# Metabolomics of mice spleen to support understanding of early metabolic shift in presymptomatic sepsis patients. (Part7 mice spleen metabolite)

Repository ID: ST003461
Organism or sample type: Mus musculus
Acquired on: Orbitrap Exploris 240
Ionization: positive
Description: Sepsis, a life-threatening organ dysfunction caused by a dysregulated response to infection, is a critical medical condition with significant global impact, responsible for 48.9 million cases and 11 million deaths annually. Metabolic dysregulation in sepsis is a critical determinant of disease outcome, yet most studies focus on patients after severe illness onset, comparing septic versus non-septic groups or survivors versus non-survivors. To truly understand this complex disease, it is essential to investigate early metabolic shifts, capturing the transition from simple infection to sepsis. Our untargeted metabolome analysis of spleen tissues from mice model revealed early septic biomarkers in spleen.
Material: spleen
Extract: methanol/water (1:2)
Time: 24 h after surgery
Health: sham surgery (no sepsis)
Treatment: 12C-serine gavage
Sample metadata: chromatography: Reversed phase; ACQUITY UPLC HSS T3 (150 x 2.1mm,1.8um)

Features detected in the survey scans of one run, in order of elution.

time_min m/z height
6.40 756.082 1.0e6
6.40 332.218 9.4e5
6.40 601.319 7.7e5
6.40 801.423 7.1e5
6.40 601.570 6.9e5
6.40 811.450 6.3e5
6.40 354.200 5.2e5
6.40 760.403 4.9e5
6.40 458.309 4.1e5
6.40 794.420 3.6e5
6.41 547.257 3.1e6
6.41 202.084 1.9e6
6.41 577.113 1.8e6
6.41 576.912 1.8e6
6.41 960.516 1.6e6
6.41 279.137 1.6e6
6.41 576.712 1.5e6
6.41 121.065 1.4e6
6.41 726.384 1.1e6
6.41 439.266 9.5e5
6.41 131.049 9.4e5
6.41 581.790 8.8e5
6.41 500.782 6.9e5
6.41 611.838 6.8e5
6.41 774.859 6.5e5
6.41 734.368 6.5e5
6.41 583.351 6.0e5
6.41 577.514 5.1e5
6.41 722.864 4.8e5
6.42 149.074 2.7e6
6.42 301.119 2.1e6
6.42 306.145 1.8e6
6.42 261.127 1.7e6
6.42 692.361 1.6e6
6.42 649.342 9.9e5
6.42 285.124 6.8e5
6.43 412.259 1.9e6
6.43 390.740 1.7e6
6.43 371.229 1.3e6
6.43 402.233 9.7e5
6.43 613.655 6.5e5
6.43 366.202 5.8e5
6.43 326.207 5.6e5
6.44 876.704 2.1e6
6.44 672.009 1.4e6
6.44 317.147 1.3e6
6.44 702.167 1.2e6
6.44 717.838 1.2e6
6.44 514.731 6.5e5
6.44 701.567 5.5e5
6.45 519.627 3.0e6
6.45 794.906 2.9e6
6.45 724.393 2.9e6
6.45 724.643 2.9e6
6.45 202.078 2.8e6
6.45 530.273 2.7e6
6.45 554.330 2.6e6
6.45 234.134 2.5e6
6.45 637.994 1.9e6
6.45 724.143 1.8e6
6.45 742.646 1.8e6
6.45 594.648 1.6e6
6.45 701.966 1.5e6
6.45 742.395 1.4e6
6.45 705.390 1.3e6
6.45 482.502 1.3e6
6.45 482.251 1.1e6
6.45 830.933 1.0e6
6.45 203.086 1.0e6
6.45 831.183 9.4e5
6.45 512.684 8.0e5
6.45 701.766 8.0e5
6.45 589.976 7.7e5
6.45 512.583 7.2e5
6.45 729.883 6.8e5
6.45 579.716 6.6e5
6.45 579.916 5.8e5
6.45 579.515 5.3e5
6.45 583.879 3.5e5
6.45 730.132 3.5e5
6.47 596.584 2.7e6
6.47 596.834 2.6e6
6.47 652.854 1.7e6
6.47 644.340 1.5e6
6.47 650.307 1.2e6
6.47 421.256 1.1e6
6.47 802.771 9.8e5
6.47 583.584 9.7e5
6.47 316.223 9.5e5
6.47 777.776 6.2e5
6.47 751.637 6.0e5
6.47 71.036 5.9e5
6.47 491.574 5.4e5
6.47 813.415 5.2e5
6.47 600.823 4.8e5
6.47 736.857 4.4e5
6.47 647.115 4.2e5
6.47 647.366 4.1e5
6.48 818.788 2.6e6
6.48 567.290 2.5e6
6.48 583.835 1.4e6
6.48 726.631 1.2e6
6.48 614.593 1.2e6
6.48 726.376 1.1e6
6.48 726.126 8.1e5
6.48 850.430 7.8e5
6.48 346.137 7.4e5
6.48 324.155 6.5e5
6.48 751.888 6.4e5
6.48 688.883 4.5e5
6.48 968.166 4.3e5
6.49 573.817 3.2e6
6.49 595.664 2.8e6
6.49 520.314 2.3e6
6.49 314.090 2.0e6
6.49 573.243 1.8e6
6.49 159.092 1.5e6
6.49 768.903 1.1e6
6.49 185.128 1.1e6
6.49 513.275 9.4e5
6.49 768.652 9.2e5
6.49 610.311 8.6e5
6.49 599.282 6.7e5
6.49 892.991 6.4e5
6.49 772.405 6.3e5
6.49 170.060 5.8e5
6.49 117.070 5.7e5
6.49 440.251 4.3e5
6.49 855.197 4.2e5
6.49 612.321 4.1e5
6.49 583.377 3.5e5
6.49 772.166 3.3e5
6.49 205.083 3.2e5
6.49 249.127 3.0e5
6.50 747.884 2.3e6
6.50 748.636 1.8e6
6.50 538.269 1.6e6
6.50 356.161 1.5e6
6.50 688.845 1.4e6
6.50 559.672 9.7e5
6.50 598.709 8.4e5
6.50 732.368 8.3e5
6.50 585.830 8.3e5
6.50 848.476 7.6e5
6.50 316.127 7.5e5
6.50 598.910 6.3e5
6.50 597.882 4.9e5
6.50 421.212 4.8e5
6.50 615.323 4.7e5
6.50 772.654 4.7e5
6.50 598.780 4.2e5
6.50 683.125 3.8e5
6.50 472.324 3.5e5
6.50 815.419 3.1e5
6.51 528.936 2.7e6
6.51 227.175 2.5e6
6.51 646.034 2.0e6
6.51 600.336 1.8e6
6.51 373.281 1.3e6
6.51 776.102 1.3e6
6.51 540.282 1.3e6
6.51 632.729 1.2e6
6.51 569.377 1.2e6
6.51 657.324 1.1e6
6.51 632.931 1.1e6
6.51 438.551 9.2e5
6.51 794.165 8.6e5
6.51 792.900 8.0e5
6.51 616.816 7.1e5
6.51 635.533 6.3e5
6.51 799.781 6.3e5
6.51 635.733 5.0e5
6.51 906.160 4.5e5
6.51 633.332 3.7e5
6.51 674.404 3.4e5
6.52 790.661 2.8e6
6.52 387.260 2.6e6
6.52 401.287 2.5e6
6.52 309.145 2.1e6
6.52 790.410 1.7e6
6.52 533.348 1.6e6
6.52 617.847 1.5e6
6.52 823.461 1.4e6
6.52 320.124 1.0e6
6.52 409.242 7.4e5
6.52 446.260 6.6e5
6.52 618.599 6.3e5
6.52 632.529 6.3e5
6.52 578.803 5.7e5
6.52 666.430 5.0e5
6.52 527.292 4.8e5
6.52 472.800 4.3e5
6.52 600.588 3.9e5
6.53 618.098 1.9e6
6.53 614.077 1.8e6
6.53 613.826 1.5e6
6.53 166.086 1.3e6
6.53 72.081 1.2e6
6.53 837.177 1.1e6
6.53 571.962 9.9e5
